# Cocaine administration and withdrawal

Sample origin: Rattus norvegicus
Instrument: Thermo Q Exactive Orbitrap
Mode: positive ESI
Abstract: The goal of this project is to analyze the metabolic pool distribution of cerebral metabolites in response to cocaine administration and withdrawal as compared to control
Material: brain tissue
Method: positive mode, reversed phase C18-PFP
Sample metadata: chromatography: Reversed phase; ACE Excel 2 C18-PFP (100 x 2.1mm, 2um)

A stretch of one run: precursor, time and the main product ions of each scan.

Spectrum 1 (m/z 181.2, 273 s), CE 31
132.3  5
133.2  60
134.1  100
135.1  24
138.1  2
149.0  24
161.0  2
162.0  4
163.0  6

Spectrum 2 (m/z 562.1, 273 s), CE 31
221.1  66
229.7  49
243.1  58
251.6  75
270.8  59
273.6  58
285.5  90
291.1  45
295.4  70
300.2  69
314.9  62
317.6  44
320.6  74
328.7  45
329.6  56
335.1  71
339.7  66
344.0  100
349.9  53
350.7  52
361.7  76
364.6  45
372.6  60
383.8  77
531.4  74
542.3  57
546.5  51
549.1  51

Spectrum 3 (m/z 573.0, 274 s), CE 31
221.1  85
229.6  74
243.0  75
251.7  51
265.0  63
271.0  65
273.6  64
285.7  50
295.7  47
300.2  78
306.0  76
314.8  68
317.6  100
320.6  78
329.6  47
335.3  74
343.9  77
350.6  76
354.9  62
361.7  81
364.4  54
365.9  61
383.7  83
405.7  48
546.6  57
553.5  63
557.7  53
560.1  65

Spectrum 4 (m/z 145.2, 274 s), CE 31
85.1  100
86.1  6
99.1  3
103.1  5
127.0  49

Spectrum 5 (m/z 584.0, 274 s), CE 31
199.2  65
221.1  100
243.0  63
251.6  52
265.0  61
270.9  69
273.7  51
285.5  84
300.3  77
305.9  49
314.8  73
317.7  49
320.5  59
329.1  87
335.2  71
339.7  84
344.0  98
349.8  60
350.6  59
355.1  48
364.6  55
372.8  58
383.6  53
387.8  61
398.9  52
432.1  50
553.5  46
564.5  98

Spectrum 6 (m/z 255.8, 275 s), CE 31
130.2  9
151.2  7
181.2  7
191.0  6
192.0  8
193.0  6
195.2  11
199.1  5
207.2  6
208.3  7
209.1  21
210.2  15
211.1  13
212.2  8
213.1  10
219.2  12
223.0  54
224.0  18
225.0  7
227.0  26
228.1  14
229.0  8
237.1  100
238.2  39
239.1  28
241.0  7
243.0  10
256.2  10

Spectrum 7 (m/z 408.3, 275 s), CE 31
173.1  26
174.1  3
208.1  2
253.2  9
271.0  4
288.1  16
289.2  7
290.2  2
306.2  40
307.3  8
316.2  16
317.3  4
334.2  10
345.2  8
346.2  2
362.3  100
363.3  23
390.2  3

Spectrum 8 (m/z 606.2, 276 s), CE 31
221.2  75
229.7  65
243.2  64
251.7  71
265.1  53
273.6  74
285.5  99
291.3  54
295.5  51
300.2  74
305.9  55
314.9  75
317.6  59
320.5  87
328.7  55
329.5  65
335.3  100
339.6  76
344.0  89
349.9  53
354.8  62
361.5  84
364.4  51
376.9  61
421.0  61
575.4  67
579.9  55
590.8  54

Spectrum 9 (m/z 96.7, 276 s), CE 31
55.2  52
68.0  16
69.2  100
79.2  25
97.0  4

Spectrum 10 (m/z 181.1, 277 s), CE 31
132.3  5
133.2  62
134.1  100
135.1  23
149.0  27
160.9  2
162.0  5
163.1  6

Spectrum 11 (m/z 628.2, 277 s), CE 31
221.1  100
229.6  57
243.1  52
251.5  61
265.1  51
270.9  46
273.8  46
276.6  44
285.5  58
291.1  50
295.6  59
300.2  54
305.9  84
314.7  58
317.8  72
320.4  71
335.2  96
339.6  50
344.2  60
349.7  74
354.9  43
376.9  56
379.1  45
387.9  43
398.7  43
601.7  43
608.5  52
612.7  45

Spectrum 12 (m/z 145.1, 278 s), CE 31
85.1  100
86.1  6
99.1  3
103.2  5
127.1  48

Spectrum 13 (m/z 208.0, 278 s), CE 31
133.1  26
134.1  12
135.2  16
138.3  20
139.2  13
148.1  11
149.1  11
150.2  12
151.2  28
152.3  24
153.2  31
161.0  31
162.0  16
163.1  27
164.1  11
165.1  20
166.0  12
167.1  20
175.0  52
176.0  34
177.1  15
179.1  76
180.1  27
181.2  36
189.1  100
190.2  58
191.2  49
193.1  12

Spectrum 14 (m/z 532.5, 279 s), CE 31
221.2  62
273.6  40
295.6  45
317.7  98
320.5  38
328.6  100
329.6  52
335.1  44
339.8  69
343.7  40
344.4  44
345.8  40
350.6  74
354.7  94
361.7  66
363.5  37
372.3  76
373.2  36
376.8  40
381.1  48
383.7  71
388.0  43
398.8  87
405.8  43
407.4  43
416.5  83
516.9  40
522.1  40

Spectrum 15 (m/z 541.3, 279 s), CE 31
221.1  47
243.1  30
265.1  36
285.5  46
295.9  29
306.8  51
314.6  41
317.7  66
328.4  69
329.2  34
339.7  100
345.8  32
350.8  53
354.7  61
361.8  76
372.2  72
373.1  27
381.0  33
383.9  30
389.8  39
394.9  27
398.7  36
405.8  35
407.4  38
416.3  42
516.8  28
522.2  34
525.7  30

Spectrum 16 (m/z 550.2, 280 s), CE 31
221.2  51
229.8  33
243.0  50
295.6  54
300.3  34
314.7  39
317.6  78
328.5  94
335.2  41
339.7  78
344.2  39
350.8  99
354.7  74
361.7  60
363.5  56
365.9  43
372.5  100
381.0  33
383.7  53
387.9  41
389.8  51
394.6  34
398.8  56
407.4  58
416.3  51
433.8  53
525.8  35
534.4  43

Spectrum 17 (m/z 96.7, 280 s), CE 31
55.0  37
64.0  3
66.8  7
69.2  100
79.0  42

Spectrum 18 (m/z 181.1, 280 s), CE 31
132.3  4
133.2  58
134.2  100
135.1  24
136.2  2
149.0  19
161.1  2
162.0  4
163.1  6

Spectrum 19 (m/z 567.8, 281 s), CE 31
199.2  36
221.1  64
229.7  34
251.8  46
265.1  62
285.5  50
295.6  55
306.8  44
314.9  66
317.7  65
328.4  40
329.1  49
329.7  30
339.7  57
344.2  80
350.7  77
354.7  74
361.7  85
372.4  100
383.7  49
389.9  48
394.7  46
398.6  43
416.4  49
543.3  37
548.5  32
552.3  49
555.6  37

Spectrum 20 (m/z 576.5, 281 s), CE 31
221.1  53
243.3  35
265.0  36
273.6  33
285.2  39
295.7  33
300.2  39
306.9  45
317.7  47
328.6  56
329.6  50
339.6  67
344.4  38
345.9  31
349.7  37
350.8  57
354.7  50
361.6  55
364.5  34
372.4  100
376.8  33
387.9  37
390.0  33
395.0  35
398.4  31
399.1  37
409.8  33
560.9  45

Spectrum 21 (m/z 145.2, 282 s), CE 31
85.1  100
86.2  6
99.1  3
103.1  5
127.1  49

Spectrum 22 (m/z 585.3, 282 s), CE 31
199.2  40
221.1  66
243.0  55
256.2  40
265.0  49
273.6  40
295.7  54
300.1  62
314.7  47
317.5  54
329.1  80
335.1  44
339.6  73
344.0  69
350.5  59
351.1  47
358.9  51
361.8  94
366.1  61
372.5  100
383.8  51
394.3  41
398.7  45
405.6  60
442.5  51
460.0  40
560.9  40
569.5  63

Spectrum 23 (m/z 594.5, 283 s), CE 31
221.1  51
243.2  41
265.3  38
285.7  33
295.8  50
300.1  36
306.7  40
317.7  78
328.8  61
339.6  100
344.0  46
345.9  37
349.8  54
350.8  73
354.7  35
361.7  70
365.8  48
372.7  89
376.9  36
381.0  41
383.6  39
387.7  35
389.8  46
393.3  42
394.9  43
398.8  36
569.7  65
578.6  33

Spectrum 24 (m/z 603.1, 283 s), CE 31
221.2  74
243.2  47
265.0  47
273.6  52
285.6  69
295.9  46
300.3  45
305.9  44
306.8  44
314.9  49
317.7  65
328.6  100
329.6  55
339.9  73
344.1  77
350.8  55
354.6  47
361.6  71
363.3  50
372.3  47
373.0  98
389.8  61
398.9  79
407.3  42
416.2  44
578.5  43
587.2  53
590.8  54

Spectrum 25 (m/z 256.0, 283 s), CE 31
239.1  100

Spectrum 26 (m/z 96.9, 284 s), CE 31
55.2  100
69.1  95
70.2  4
78.0  7
79.1  32

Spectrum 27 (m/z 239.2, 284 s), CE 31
133.2  22
134.2  4
135.2  2
147.1  100
148.2  14
175.2  96
176.2  18
179.3  2
188.2  6
206.1  3
221.1  21
222.2  4

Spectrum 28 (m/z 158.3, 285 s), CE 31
57.2  3
102.1  100
103.2  5
116.2  5
158.1  3

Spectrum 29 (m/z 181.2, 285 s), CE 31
132.3  4
133.2  59
134.2  100
135.1  24
149.0  15
161.1  3
162.1  4
163.1  4

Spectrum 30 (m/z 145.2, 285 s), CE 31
85.1  100
86.2  7
99.1  5
103.2  4
127.0  57

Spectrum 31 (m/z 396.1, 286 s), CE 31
153.1  100
166.1  20
212.0  46
264.2  10
264.9  44
273.2  7
294.3  10
304.3  6
321.1  9
336.3  10
337.3  9
339.0  24
341.2  10
349.2  28
350.2  92
351.3  26
352.3  16
353.1  11
363.2  28
364.1  13
365.0  13
366.3  10
367.3  18
377.2  44
378.1  32
379.3  33
380.5  9
381.6  9

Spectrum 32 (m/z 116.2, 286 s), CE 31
70.1  100
84.1  12

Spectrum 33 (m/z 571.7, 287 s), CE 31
199.3  40
270.8  38
328.5  58
329.7  34
344.1  54
345.9  42
350.7  55
354.6  75
361.4  35
363.4  42
364.7  36
365.8  34
372.4  100
381.0  53
386.5  44
389.8  45
398.8  73
401.1  35
408.3  36
410.8  39
416.2  65
425.1  43
433.6  52
437.5  53
451.5  42
460.2  48
552.1  36
558.3  65

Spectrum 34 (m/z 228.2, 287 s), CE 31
95.1  4
97.1  5
109.1  4
129.1  3
133.2  3
135.2  2
147.2  2
151.1  3
175.1  61
193.2  100
209.2  25
210.3  53
211.2  67
212.2  5

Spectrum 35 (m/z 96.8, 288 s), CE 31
55.2  100
67.3  6
69.1  86
79.1  14

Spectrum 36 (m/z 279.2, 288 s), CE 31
201.0  100
202.1  12
204.8  2
219.1  4
221.3  2
279.1  9

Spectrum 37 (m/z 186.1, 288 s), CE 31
83.1  3
97.2  5
99.2  3
109.2  3
110.1  100
111.2  8
123.3  4
125.1  5
126.1  10
127.2  3
138.2  4
139.1  11
140.2  9
141.0  6
142.1  4
143.0  8
149.1  20
150.1  3
153.0  13
154.0  6
155.1  4
157.1  12
158.2  7
159.2  7
167.1  100
168.1  25
169.0  31
170.1  4

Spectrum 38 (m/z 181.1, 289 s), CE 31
132.3  4
133.2  59
134.1  100
135.1  22
149.0  19
160.9  2
162.0  5
163.1  7

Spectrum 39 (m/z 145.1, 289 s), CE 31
85.1  100
86.1  6
99.1  3
103.2  5
127.1  53

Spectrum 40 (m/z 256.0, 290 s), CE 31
88.0  2
123.2  2
127.1  19
182.6  4
183.2  10
209.1  2
211.0  3
213.0  3
221.2  4
223.0  11
227.2  2
237.1  10
239.0  100

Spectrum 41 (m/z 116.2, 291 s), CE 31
70.1  100
84.1  17

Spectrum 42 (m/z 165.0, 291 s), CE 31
118.0  3
132.0  15
133.0  100
134.0  7

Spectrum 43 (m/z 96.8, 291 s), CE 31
55.2  50
56.0  13
69.1  100
79.3  43
80.2  9

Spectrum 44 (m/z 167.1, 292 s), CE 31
120.1  19
121.2  5
123.1  2
135.0  100
138.1  2
139.2  2
149.1  7
152.9  4

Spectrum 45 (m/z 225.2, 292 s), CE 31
83.1  4
100.1  100
133.1  3
143.2  7
197.1  3
207.2  4
210.1  2

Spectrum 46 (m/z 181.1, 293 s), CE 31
132.3  6
133.2  68
134.1  100
135.1  23
138.2  2
149.0  13
161.0  2
162.0  4
163.1  9

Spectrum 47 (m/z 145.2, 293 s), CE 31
85.1  100
86.2  7
99.1  3
103.1  5
127.1  53

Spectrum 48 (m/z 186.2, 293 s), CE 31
57.1  49
71.1  70
85.1  42
97.1  5
98.8  7
110.1  100
111.1  10
112.9  5
123.2  6
125.1  5
126.1  8
127.2  4
129.1  5
139.1  13
140.2  13
141.1  4
143.1  8
149.1  11
153.1  27
154.1  11
155.2  9
157.0  15
158.1  6
167.1  72
168.1  32
169.0  30
170.0  6
186.4  5

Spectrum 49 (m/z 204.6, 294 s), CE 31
60.1  29
84.1  2
126.0  3
129.0  3
130.2  3
144.1  4
145.2  8
149.2  3
154.2  6
157.2  2
158.1  5
159.1  6
160.1  7
161.0  49
162.1  3
163.2  3
168.9  16
170.1  7
172.0  17
173.0  11
176.1  5
177.1  12
179.1  10
186.1  100
187.1  69
188.0  3
189.1  2
204.3  3

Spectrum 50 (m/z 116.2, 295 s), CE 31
70.1  100
84.1  13

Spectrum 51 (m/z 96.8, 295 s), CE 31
55.2  86
67.0  23
69.3  100
79.1  55
